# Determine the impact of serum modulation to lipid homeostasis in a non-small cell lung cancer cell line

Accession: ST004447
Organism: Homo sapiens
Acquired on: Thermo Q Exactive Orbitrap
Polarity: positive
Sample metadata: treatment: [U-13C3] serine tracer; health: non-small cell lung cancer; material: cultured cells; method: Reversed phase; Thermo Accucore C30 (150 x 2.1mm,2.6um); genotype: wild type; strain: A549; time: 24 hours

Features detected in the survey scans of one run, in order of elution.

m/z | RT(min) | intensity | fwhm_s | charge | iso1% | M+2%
802.573 | 19.91 | 1.7e5 | 8 | 1 | 51 | -
290.160 | 19.91 | 9.0e4 | 38 | - | - | -
595.530 | 19.92 | 4.6e5 | 6 | - | - | -
1181.062 | 19.92 | 3.8e5 | 5 | 1 | 81 | 36
698.593 | 19.92 | 2.8e5 | 13 | - | - | -
569.513 | 19.92 | 2.1e5 | 5 | - | - | -
1234.097 | 19.92 | 1.6e5 | 4 | 1 | 54 | -
1155.044 | 19.92 | 1.5e5 | 3 | 1 | 69 | -
675.470 | 19.92 | 1.4e5 | 6 | 1 | 55 | -
1207.078 | 19.93 | 4.3e5 | 5 | 1 | 77 | 32
666.603 | 19.93 | 3.7e5 | 8 | 1 | 43 | -
1238.048 | 19.93 | 3.3e5 | 5 | 1 | 88 | 43
621.545 | 19.93 | 1.2e5 | 6 | - | - | -
802.667 | 19.94 | 7.4e5 | 5 | - | - | -
285.242 | 19.94 | 1.5e5 | 6 | - | - | -
570.545 | 19.94 | 1.2e5 | 19 | - | - | -
685.499 | 19.94 | 9.6e4 | 3 | - | - | -
224.063 | 19.94 | 8.5e4 | 32 | - | - | -
756.635 | 19.95 | 6.5e5 | 12 | 1 | 57 | -
659.501 | 19.95 | 3.3e5 | 7 | 1 | 43 | -
596.533 | 19.95 | 1.7e5 | 6 | - | - | -
1233.095 | 19.95 | 1.6e5 | 4 | - | - | -
827.690 | 19.95 | 1.2e5 | 8 | - | - | -
334.186 | 19.95 | 8.8e4 | 26 | - | - | -
250.038 | 19.95 | 8.6e4 | 23 | - | - | -
646.577 | 19.96 | 4.3e5 | 5 | 1 | 44 | -
706.575 | 19.96 | 3.0e5 | 7 | 1 | 55 | -
782.650 | 19.96 | 2.0e5 | 9 | 1 | 71 | 79
341.305 | 19.97 | 5.2e5 | 6 | 1 | 23 | -
629.551 | 19.97 | 2.6e5 | 8 | 1 | 45 | -
322.185 | 19.97 | 8.8e4 | 211 | - | - | -
1036.262 | 19.97 | 8.5e4 | 19 | - | - | -
733.594 | 19.98 | 3.8e5 | 8 | 1 | 33 | -
667.527 | 19.98 | 3.1e5 | 5 | 1 | 49 | -
714.602 | 19.98 | 2.7e5 | 6 | 1 | 50 | -
311.258 | 19.98 | 2.5e5 | 6 | - | - | -
1244.144 | 19.98 | 2.0e5 | 5 | 1 | 95 | -
966.262 | 19.98 | 1.6e5 | 5 | 1 | 69 | 83
651.532 | 19.98 | 1.5e5 | 6 | - | - | -
803.692 | 19.99 | 3.6e5 | 9 | 1 | 50 | -
802.687 | 19.99 | 2.7e5 | 9 | - | - | -
591.620 | 19.99 | 1.5e5 | 5 | - | - | -
1218.129 | 19.99 | 9.3e4 | 2 | - | - | -
854.663 | 20.00 | 2.7e5 | 20 | 1 | 65 | -
916.677 | 20.00 | 2.5e5 | 10 | 1 | 65 | -
740.619 | 20.00 | 2.1e5 | 6 | 1 | 49 | -
672.698 | 20.00 | 1.4e5 | 5 | - | - | -
563.534 | 20.00 | 1.3e5 | 55 | - | - | -
792.780 | 20.00 | 9.9e4 | 15 | - | - | -
626.635 | 20.01 | 5.2e5 | 5 | - | - | -
608.624 | 20.01 | 2.3e5 | 5 | - | - | -
1218.364 | 20.01 | 1.5e5 | 5 | - | - | -
837.237 | 20.01 | 1.2e5 | 14 | - | - | -
874.669 | 20.01 | 8.7e4 | 4 | - | - | -
846.292 | 20.02 | 3.5e5 | 6 | 1 | 76 | 51
240.232 | 20.02 | 1.1e5 | 126 | - | - | -
862.628 | 20.02 | 9.5e4 | 5 | - | - | -
895.631 | 20.03 | 2.0e5 | 10 | - | - | -
880.677 | 20.03 | 1.4e5 | 10 | 1 | 62 | -
770.605 | 20.04 | 6.6e5 | 13 | 1 | 49 | -
844.722 | 20.04 | 6.6e5 | 9 | 1 | 44 | -
834.669 | 20.04 | 4.3e5 | 6 | - | - | -
800.673 | 20.04 | 4.0e5 | 6 | - | - | -
832.663 | 20.04 | 3.9e5 | 6 | 1 | 68 | -
1219.365 | 20.04 | 1.8e5 | 5 | 1 | 92 | -
826.657 | 20.04 | 1.1e5 | 3 | - | - | -
298.081 | 20.04 | 1.0e5 | 9 | - | - | -
700.597 | 20.04 | 8.6e4 | 6 | - | - | -
620.597 | 20.05 | 2.7e5 | 7 | 1 | 37 | -
903.654 | 20.05 | 2.2e5 | 9 | 1 | 61 | 56
792.672 | 20.05 | 1.7e5 | 6 | - | - | -
825.174 | 20.05 | 1.6e5 | 5 | 1 | 70 | -
821.734 | 20.05 | 1.5e5 | 10 | - | - | -
420.222 | 20.05 | 1.0e5 | 7 | - | - | -
851.252 | 20.05 | 9.1e4 | 46 | - | - | -
808.624 | 20.05 | 8.5e4 | 3 | - | - | -
837.171 | 20.06 | 2.1e5 | 7 | 1 | 54 | -
794.678 | 20.06 | 2.0e5 | 5 | - | - | -
836.165 | 20.06 | 1.9e5 | 6 | - | - | -
579.581 | 20.06 | 3.9e5 | 7 | 1 | 45 | -
819.705 | 20.06 | 1.4e5 | 8 | - | - | -
575.501 | 20.06 | 1.2e5 | 16 | - | - | -
602.586 | 20.06 | 1.0e5 | 3 | - | - | -
590.230 | 20.06 | 9.5e4 | 34 | - | - | -
318.191 | 20.06 | 9.4e4 | 35 | - | - | -
924.270 | 20.06 | 8.8e4 | 33 | - | - | -
893.626 | 20.07 | 2.4e5 | 13 | 1 | 76 | -
553.520 | 20.07 | 1.6e5 | 12 | - | - | -
920.646 | 20.07 | 1.2e5 | 9 | 1 | 65 | 67
332.320 | 20.07 | 1.2e5 | 5 | - | - | -
394.336 | 20.07 | 1.0e5 | 2 | - | - | -
702.548 | 20.08 | 2.2e5 | 5 | 1 | 46 | -
778.228 | 20.08 | 8.8e4 | 11 | - | - | -
664.589 | 20.09 | 5.4e5 | 7 | 1 | 50 | -
1336.411 | 20.09 | 1.8e5 | 6 | 1 | 119 | -
808.668 | 20.09 | 1.5e5 | 5 | - | - | -
712.609 | 20.09 | 1.4e5 | 41 | - | - | -
791.594 | 20.09 | 1.2e5 | 36 | - | - | -
709.650 | 20.09 | 1.2e5 | 5 | - | - | -
588.317 | 20.09 | 1.1e5 | 6 | - | - | -
